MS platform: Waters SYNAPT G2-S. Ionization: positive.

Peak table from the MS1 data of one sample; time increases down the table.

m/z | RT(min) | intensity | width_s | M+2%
809.988 | 12.55 | 6.4e3 | 45 | -
809.922 | 12.55 | 5.9e3 | 26 | -
810.048 | 12.55 | 4.6e3 | 25 | -
811.610 | 12.55 | 4.4e3 | 21 | -
810.237 | 12.55 | 4.3e3 | 30 | -
811.802 | 12.55 | 4.0e3 | 25 | -
153.102 | 12.55 | 4.0e3 | 26 | -
161.128 | 12.55 | 3.5e3 | 30 | -
578.624 | 12.55 | 3.5e3 | 26 | -
811.735 | 12.55 | 3.2e3 | 21 | -
178.097 | 12.55 | 2.9e3 | 38 | -
811.861 | 12.55 | 2.6e3 | 47 | -
188.139 | 12.55 | 2.2e3 | 16 | -
170.129 | 12.55 | 2.1e3 | 16 | -
763.215 | 12.55 | 1.9e3 | 88 | -
832.086 | 12.55 | 1.9e3 | 94 | -
814.479 | 12.55 | 1.5e3 | 30 | -
773.396 | 12.55 | 1.5e3 | 30 | -
810.171 | 12.61 | 5.8e3 | 21 | -
810.114 | 12.61 | 4.6e3 | 30 | -
809.859 | 12.61 | 3.4e3 | 42 | -
813.598 | 12.61 | 2.6e3 | 30 | -
779.410 | 12.61 | 2.1e3 | 30 | -
762.639 | 12.61 | 2.0e3 | 34 | -
809.802 | 12.61 | 1.8e3 | 26 | -
142.086 | 12.61 | 1.7e3 | 21 | -
813.868 | 12.61 | 1.7e3 | 30 | -
813.917 | 12.61 | 1.5e3 | 17 | -
385.715 | 12.67 | 5.1e3 | 30 | -
762.403 | 12.67 | 2.9e3 | 25 | -
828.415 | 12.67 | 2.3e3 | 59 | -
205.108 | 12.67 | 1.5e3 | 33 | -
491.760 | 12.76 | 4.6e3 | 25 | -
754.061 | 12.76 | 2.7e3 | 71 | -
276.191 | 12.76 | 2.3e3 | 21 | -
798.342 | 12.76 | 1.8e3 | 30 | -
792.638 | 12.76 | 1.6e3 | 25 | -
812.859 | 12.76 | 1.5e3 | 25 | -
839.401 | 12.82 | 1.7e3 | 47 | -
590.284 | 12.82 | 1.5e3 | 30 | -
